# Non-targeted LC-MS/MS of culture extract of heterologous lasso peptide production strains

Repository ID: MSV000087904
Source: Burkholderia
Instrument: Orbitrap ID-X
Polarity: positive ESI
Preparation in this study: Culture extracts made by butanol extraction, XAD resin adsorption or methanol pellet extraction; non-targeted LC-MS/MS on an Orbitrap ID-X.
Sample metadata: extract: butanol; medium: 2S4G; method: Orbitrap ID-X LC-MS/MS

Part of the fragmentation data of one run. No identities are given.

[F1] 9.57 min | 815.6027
107.0853  2 | 115.0753  4 | 159.1169  3 | 199.1488  3 | 209.1330  3
213.1642  6 | 214.1676  3 | 227.1440  6 | 227.1802  3 | 228.1468  4
241.1950  3 | 242.2000  2 | 259.1689  2 | 319.2434  6 | 320.2469  7
337.2537  13 | 338.2570  12 | 355.2636  2 | 357.2784  3 | 358.2844  2
369.2803  93 | 370.2838  100 | 387.2912  35 | 388.2948  39

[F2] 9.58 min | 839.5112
409.1829  14 | 410.1967  4 | 411.1986  100 | 427.1930  6 | 428.2054  3
429.2086  49 | 445.2927  5 | 446.2956  9 | 447.2193  10 | 447.2982  5
452.2234  3 | 803.4907  3 | 821.5012  5 | 839.5120  31

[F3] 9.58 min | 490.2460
72.0806  5 | 84.0805  4 | 96.9216  5 | 156.9792  10 | 174.9898  14
185.0106  10 | 203.0207  5 | 219.0676  3 | 251.0578  3 | 299.1310  4
337.1456  9 | 339.1616  5 | 355.1565  8 | 357.1729  4 | 367.1938  3
373.1672  54 | 375.1802  3 | 391.1769  19 | 393.1837  4 | 401.1977  2
409.1680  7 | 411.1835  28 | 413.1991  34 | 429.1933  100 | 431.2098  16
447.2039  19 | 449.2128  9 | 467.2280  4

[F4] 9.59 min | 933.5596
357.2797  4 | 358.2851  3 | 373.1703  8 | 409.1705  2 | 411.1872  10
413.2017  19 | 429.1970  40 | 431.2121  18 | 441.3371  4 | 442.3400  3
443.3452  2 | 447.2070  6 | 449.2218  6 | 539.2549  14 | 541.2700  100
805.4985  2 | 823.5067  4 | 839.5046  5 | 841.5161  45

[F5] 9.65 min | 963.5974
126.0215  11 | 159.1163  3 | 185.1324  2 | 199.1475  4 | 208.0631  6
209.1320  12 | 211.1479  3 | 213.1631  5 | 227.1427  11 | 227.1793  5
241.1586  2 | 241.1951  3 | 295.2425  2 | 319.2419  28 | 337.2520  67
394.2769  3 | 412.2848  53 | 430.2952  13 | 448.3031  4 | 462.2665  100
480.2761  6 | 493.2896  4 | 543.3440  4 | 873.5403  15 | 891.5499  12
909.5596  15 | 927.5735  7 | 945.5798  6

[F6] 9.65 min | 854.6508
96.0439  8 | 109.0281  2 | 126.0545  17 | 144.0650  56 | 320.2575  16
323.2724  5 | 332.2560  2 | 338.2680  20 | 341.2836  4 | 350.2682  26
367.2985  6 | 380.2781  7 | 385.3098  3 | 398.2905  24 | 416.3026  100
434.3106  11

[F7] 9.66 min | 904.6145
265.0696  5 | 380.1460  16 | 397.3107  3 | 398.3141  4 | 399.3176  2
438.2832  5 | 456.2931  62 | 471.3073  100

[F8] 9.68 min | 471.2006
149.0709  4 | 167.0815  11 | 223.1442  7 | 265.0695  100 | 380.1455  69

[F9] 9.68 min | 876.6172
336.2480  2 | 438.2823  5 | 442.2979  2 | 443.3118  10 | 444.3157  6
454.2913  6 | 455.3078  16 | 456.2930  100

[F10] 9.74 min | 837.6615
96.0823  5 | 109.1009  18 | 113.0958  12 | 147.1150  7 | 164.9364  9
187.1488  11 | 213.1644  9 | 223.0703  9 | 227.1799  9 | 239.9766  7
253.1951  16 | 349.2895  38 | 365.3213  94 | 367.3007  100 | 381.3192  9
383.3323  27 | 385.3122  57 | 416.8688  9 | 445.3289  18

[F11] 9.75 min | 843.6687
113.0959  14 | 134.8709  4 | 145.1010  4 | 171.1178  4 | 187.1489  7
201.1663  4 | 213.1642  5 | 227.1802  7 | 239.1799  7 | 241.1967  6
251.1813  4 | 349.2902  41 | 351.3057  21 | 365.3235  7 | 367.3012  100
367.3490  4 | 368.3022  6 | 369.3160  26 | 370.3192  4 | 385.3122  56
385.3616  5 | 386.3177  6 | 387.3257  8 | 409.4528  4 | 566.5211  7
766.6181  4

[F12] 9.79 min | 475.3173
109.1008  2 | 146.0594  2 | 174.0551  4 | 201.0660  18 | 214.1807  3
219.0769  5 | 227.0814  3 | 229.0605  7 | 243.1128  14 | 247.0713  31
251.0477  5 | 256.1210  2 | 257.1282  12 | 267.1122  6 | 271.1083  6
275.1402  4 | 285.1237  100 | 299.1758  11 | 303.1342  26 | 307.1103  7
327.1706  9 | 331.2005  6 | 359.1965  96 | 359.2488  3 | 363.1716  7
373.2487  8 | 401.2433  7 | 475.3106  3

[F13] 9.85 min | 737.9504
391.4515  4 | 549.4107  4 | 549.4987  16 | 564.5181  10 | 590.7522  5
602.3804  5 | 681.9005  100

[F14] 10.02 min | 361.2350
91.0541  100 | 92.0575  37 | 268.3001  12 | 269.3034  31

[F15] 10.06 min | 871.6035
158.0809  3 | 209.1325  6 | 213.1638  3 | 227.1426  5 | 227.1794  3
319.2413  13 | 337.2523  34 | 381.3178  3 | 412.2852  100 | 430.2932  4
779.4269  2 | 800.5394  3 | 818.5555  19 | 836.5653  9 | 854.5742  3

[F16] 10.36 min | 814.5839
89.0605  5 | 89.8860  3 | 95.0861  5 | 98.0349  3 | 112.9666  4
173.0809  5 | 177.8464  5 | 186.0202  5 | 213.1655  8 | 227.1454  6
235.1473  7 | 245.1556  7 | 312.7292  6 | 317.2281  8 | 335.2405  42
337.2550  16 | 353.2509  91 | 353.2921  6 | 355.2665  92 | 371.2626  50
389.2752  6 | 405.0674  6 | 437.0450  6 | 493.1463  6 | 558.2696  6
725.5202  22 | 743.5320  100 | 761.5437  36

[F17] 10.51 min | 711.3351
89.0606  65 | 133.0873  47 | 162.0788  100 | 163.1137  58 | 164.0832  54
180.0893  78 | 181.0918  36 | 182.0930  31 | 217.8887  33 | 333.1729  41
355.3503  32 | 514.4800  35 | 655.1605  39 | 655.2845  97 | 709.2413  34

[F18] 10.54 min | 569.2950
89.0593  8 | 109.1008  4 | 133.0852  4 | 162.9066  15 | 162.9971  2
379.1380  100 | 383.2438  2 | 397.2577  3 | 419.2907  12 | 421.1849  11
423.2040  4 | 429.2977  40 | 441.2729  24 | 538.2746  6 | 551.2713  4
569.2917  11

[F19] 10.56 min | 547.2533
89.0594  9 | 120.0442  3 | 121.0647  2 | 133.0856  6 | 265.0698  7
341.1859  2 | 357.1557  3 | 379.1383  33 | 397.2494  15 | 401.1592  100
405.2158  6 | 419.2312  63 | 430.1724  2 | 441.2735  3 | 469.2680  16
473.1797  16 | 516.2341  48 | 529.2886  5 | 547.2547  27

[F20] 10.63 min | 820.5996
89.0593  100 | 117.0907  3 | 131.0697  8 | 133.0854  89 | 175.0960  6
177.1118  22 | 221.1380  7 | 265.1640  3 | 283.1749  5 | 309.1907  4
353.2188  3 | 591.3598  2 | 635.3842  29 | 762.5861  6 | 820.6012  15

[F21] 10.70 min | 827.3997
89.0599  4 | 91.9311  2 | 91.9490  2 | 102.0873  2 | 149.0248  7
163.1131  15 | 182.2251  3 | 195.2398  3 | 257.0817  3 | 258.2162  4
306.2469  4 | 321.0151  3 | 522.2932  7 | 789.1052  4 | 827.4001  100

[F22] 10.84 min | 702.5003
85.1024  7 | 87.0453  12 | 89.0609  100 | 103.0404  9 | 117.0927  6
131.0723  4 | 133.0880  67 | 175.0997  2 | 177.1153  15 | 221.1425  5
283.1806  2 | 315.2955  2 | 459.2892  2 | 503.3159  17 | 685.5217  3

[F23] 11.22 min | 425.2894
89.0593  53 | 90.0626  10 | 133.0853  26 | 134.0888  10 | 177.1117  4
178.1149  2 | 195.1217  2 | 196.1263  2 | 239.1484  18 | 240.1517  18
299.3641  2 | 425.2869  100

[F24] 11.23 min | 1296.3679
149.0460  23 | 167.0569  8 | 221.0864  10 | 223.0657  9 | 225.0449  17
239.0974  8 | 268.9814  15 | 281.0543  26 | 282.0552  7 | 285.0128  54
286.0133  9 | 287.0110  9 | 299.0652  50 | 300.0658  13 | 341.0220  18
342.0220  7 | 355.0733  100 | 356.0739  39 | 357.0717  29 | 359.0320  56
360.0322  22 | 361.0311  13 | 371.1054  21 | 372.1067  9 | 415.0434  7
429.0941  29 | 430.0954  14 | 431.0923  12

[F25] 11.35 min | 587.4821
87.0440  4 | 89.0594  100 | 90.0628  29 | 91.0637  13 | 133.0856  49
134.0891  24 | 135.0904  14 | 136.0933  2 | 177.1121  8 | 178.1154  8
179.1170  5 | 285.1788  3 | 287.2813  2 | 371.2296  2 | 372.2315  10
373.2338  25 | 374.2368  19 | 390.1900  2

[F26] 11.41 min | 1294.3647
149.0446  17 | 167.0549  5 | 221.0844  8 | 223.0636  8 | 225.0429  13
227.0224  4 | 239.0956  6 | 266.9977  2 | 268.9785  16 | 281.0514  20
283.0309  3 | 284.9753  3 | 285.0100  42 | 297.0823  2 | 299.0620  47
303.0193  4 | 324.9867  6 | 341.0174  15 | 342.9993  3 | 344.9773  4
355.0697  100 | 359.0282  54 | 371.1016  20 | 373.0823  3 | 415.0385  6
429.0893  32 | 445.1194  7 | 503.1089  5

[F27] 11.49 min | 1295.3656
149.0450  23 | 221.0850  8 | 223.0634  8 | 225.0431  15 | 239.0947  9
268.9792  15 | 281.0520  23 | 282.0533  7 | 285.0103  47 | 286.0107  11
287.0090  8 | 299.0621  51 | 300.0631  13 | 324.9873  7 | 341.0187  20
342.0192  8 | 344.9782  8 | 355.0698  100 | 356.0705  35 | 357.0684  28
359.0283  61 | 360.0282  20 | 361.0255  15 | 371.1018  24 | 429.0891  30
430.0899  18 | 431.0891  11 | 445.1198  7

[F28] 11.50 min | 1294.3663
149.0450  20 | 167.0558  6 | 221.0846  8 | 223.0640  7 | 225.0430  14
227.0233  4 | 239.0960  6 | 267.0030  3 | 268.9789  17 | 281.0516  21
283.0293  5 | 285.0102  47 | 297.0801  2 | 299.0623  49 | 303.0215  4
324.9869  7 | 341.0182  19 | 342.9971  3 | 344.9759  6 | 355.0699  100
359.0284  62 | 371.1015  20 | 373.0804  5 | 415.0374  9 | 429.0891  34
445.1193  7 | 503.1115  3

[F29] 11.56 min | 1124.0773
240.0050  2 | 361.4002  2 | 559.5168  99 | 560.5201  96 | 560.6196  4
583.7812  3 | 587.5479  99 | 588.5510  100 | 895.7527  2 | 1011.7436  3

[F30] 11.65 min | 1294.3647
149.0445  16 | 167.0551  6 | 221.0843  7 | 223.0632  6 | 225.0431  13
227.0224  5 | 239.0949  8 | 266.9987  2 | 268.9784  15 | 281.0514  17
283.0311  3 | 285.0098  43 | 299.0619  42 | 303.0180  2 | 324.9864  5
341.0177  18 | 342.9960  3 | 344.9770  5 | 355.0693  100 | 359.0278  52
371.1013  23 | 373.0794  3 | 415.0375  6 | 429.0886  36 | 445.1193  7
503.1072  5

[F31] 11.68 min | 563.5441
89.0602  66 | 90.0632  7 | 109.1011  3 | 133.0869  29 | 134.0905  11
151.0975  9 | 151.1486  4 | 177.1136  5 | 178.1173  4 | 195.1245  100
196.1280  29 | 214.0729  4 | 308.2976  4 | 327.2292  8 | 349.1243  5
350.1262  7 | 405.1876  16 | 406.1909  28 | 433.2932  6 | 462.2538  18
495.2951  4 | 518.3105  8 | 563.5381  12

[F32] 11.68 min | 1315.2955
123.9844  5 | 185.9086  8 | 223.1525  8 | 239.7968  9 | 333.9281  9
485.6642  10 | 518.2053  10 | 552.3853  11 | 833.4814  11 | 1315.2988  100

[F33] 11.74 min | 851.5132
89.0597  12 | 133.0861  14 | 170.9011  8 | 356.0697  8 | 395.2394  8
397.2706  9 | 633.1312  9 | 715.5149  20 | 759.4993  9 | 761.5190  24
805.5158  17 | 851.5190  100

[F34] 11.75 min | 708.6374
87.0453  6 | 89.0609  100 | 117.0923  3 | 133.0880  66 | 177.1152  14
221.1405  4 | 227.2035  3 | 239.1521  4 | 283.1814  6 | 327.1610  3
327.2075  65 | 383.1485  7 | 387.1975  2 | 401.2159  9 | 413.2139  3
439.2124  24 | 495.2753  70 | 551.3395  38 | 551.5100  3 | 607.4034  34
663.4666  32 | 708.6418  11

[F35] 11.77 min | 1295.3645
149.0459  28 | 223.0644  10 | 225.0446  21 | 268.9812  21 | 281.0541  24
282.0547  18 | 285.0125  59 | 286.0127  25 | 287.0096  28 | 299.0647  55
300.0649  20 | 301.0617  25 | 341.0203  16 | 342.0220  17 | 343.0163  11
355.0730  100 | 356.0739  64 | 357.0707  73 | 358.0708  15 | 359.0314  48
360.0324  37 | 361.0294  38 | 362.0319  11 | 371.1044  22 | 373.1037  18
429.0942  19 | 430.0918  13 | 431.0926  22

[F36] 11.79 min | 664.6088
87.0444  4 | 89.0602  100 | 117.0917  3 | 133.0869  58 | 151.0975  2
177.1137  16 | 195.1241  6 | 239.1512  7 | 283.1784  93 | 384.1484  4
439.2076  4 | 440.2115  8 | 495.2709  6 | 496.2747  17 | 552.3378  8
608.3993  6 | 664.6132  8

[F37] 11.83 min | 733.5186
87.0453  13 | 89.0610  100 | 90.0644  9 | 117.0928  3 | 131.0722  3
133.0880  57 | 134.0915  10 | 177.1152  12 | 178.1190  3 | 221.1422  5
547.3444  7 | 548.3465  14

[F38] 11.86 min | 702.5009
87.0452  12 | 89.0609  100 | 117.0927  2 | 131.0723  3 | 133.0879  66
175.0994  2 | 177.1151  15 | 221.1424  3 | 283.1805  2 | 415.2621  2
459.2891  3 | 503.3156  25

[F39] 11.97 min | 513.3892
87.0437  4 | 89.0593  100 | 90.0627  14 | 133.0856  59 | 134.0889  16
177.1119  10 | 178.1154  4 | 221.1380  3 | 239.1487  3 | 283.1757  2
284.1788  3 | 327.2014  27 | 328.2050  30

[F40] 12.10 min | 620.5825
87.0437  2 | 89.0594  69 | 133.0856  52 | 151.0961  5 | 177.1118  7
195.1225  7 | 239.1488  100 | 620.5804  3

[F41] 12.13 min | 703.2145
87.0453  11 | 89.0610  100 | 90.0645  12 | 91.0588  6 | 133.0881  64
134.0915  11 | 149.0472  7 | 177.1154  11 | 223.0680  13 | 224.0687  6
225.0474  6 | 268.9839  5 | 285.0160  11 | 286.0159  8 | 299.0683  12
300.0692  7 | 341.0247  5 | 342.0241  5 | 355.0772  27 | 356.0778  28
359.0357  12 | 360.0361  14 | 371.1091  9 | 372.1092  10 | 429.0987  6
430.0987  12 | 503.3171  12 | 504.3198  16

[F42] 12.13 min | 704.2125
87.0453  12 | 89.0609  100 | 90.0643  16 | 91.0585  9 | 133.0880  60
134.0913  13 | 149.0473  9 | 177.1150  9 | 223.0678  19 | 285.0154  12
287.0135  7 | 299.0680  13 | 300.0694  6 | 301.0657  9 | 341.0250  5
343.0218  5 | 355.0766  24 | 356.0775  15 | 357.0747  33 | 359.0353  15
360.0364  7 | 361.0331  19 | 371.1084  8 | 373.1060  10 | 429.0973  5
431.0963  11 | 504.3191  10 | 505.3218  10

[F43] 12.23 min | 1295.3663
149.0444  23 | 167.0547  9 | 221.0842  10 | 223.0636  8 | 225.0426  19
239.0943  8 | 268.9788  20 | 281.0514  20 | 285.0100  54 | 286.0106  15
299.0620  58 | 300.0621  14 | 303.0203  5 | 324.9850  6 | 341.0172  20
342.0191  8 | 342.9986  7 | 344.9742  6 | 355.0694  100 | 356.0698  42
359.0283  60 | 360.0282  24 | 371.1016  19 | 372.1035  10 | 415.0371  5
429.0888  28 | 430.0899  15 | 445.1204  6

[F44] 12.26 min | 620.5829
87.0438  3 | 89.0594  74 | 133.0856  51 | 151.0961  5 | 177.1119  7
195.1226  5 | 239.1491  100 | 620.5792  3

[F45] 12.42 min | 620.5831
89.0593  68 | 133.0856  49 | 151.0961  5 | 177.1121  7 | 195.1224  6
239.1490  100 | 620.5811  3

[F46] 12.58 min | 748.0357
87.0454  12 | 89.0610  100 | 90.0644  13 | 117.0924  2 | 131.0726  3
133.0881  58 | 134.0915  11 | 175.0993  3 | 177.1154  13 | 178.1190  3
221.1420  3 | 547.3428  8 | 548.3467  14 | 549.3477  2

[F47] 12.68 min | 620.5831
87.0436  3 | 89.0593  76 | 133.0856  54 | 151.0962  7 | 177.1120  8
195.1226  8 | 239.1490  100 | 421.3528  2 | 620.5819  4

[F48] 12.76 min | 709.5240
81.0710  4 | 87.0453  19 | 89.0609  100 | 90.0639  5 | 95.0869  4
101.0606  5 | 109.1029  3 | 117.0927  15 | 131.0720  5 | 133.0880  50
134.0915  5 | 175.0994  3 | 177.1154  12 | 221.1425  8 | 239.1514  4
283.1792  4 | 327.2071  9 | 328.2087  6 | 384.1525  4 | 439.2134  9
440.2162  14 | 495.2748  23 | 496.2788  45 | 551.3403  9 | 552.3428  30
552.5182  9 | 608.4059  26 | 664.4695  23

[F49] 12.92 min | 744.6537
83.0867  7 | 85.1024  11 | 89.0068  6 | 89.0609  6 | 95.0862  3
97.1027  14 | 105.0020  100 | 111.1185  8 | 123.0126  2 | 125.1339  2
133.0873  2 | 195.0062  18 | 357.2878  7 | 375.2997  5 | 429.3125  22
577.5984  2 | 699.6099  19

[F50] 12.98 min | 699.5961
83.0872  7 | 85.1029  9 | 89.0074  6 | 97.1032  11 | 104.9938  15
105.0027  100 | 111.1192  5 | 357.2915  4 | 375.3030  2 | 429.3152  14

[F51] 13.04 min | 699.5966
83.0872  7 | 85.1030  9 | 89.0074  6 | 97.1032  10 | 104.9938  15
105.0027  100 | 111.1192  5 | 357.2912  4 | 429.3154  14
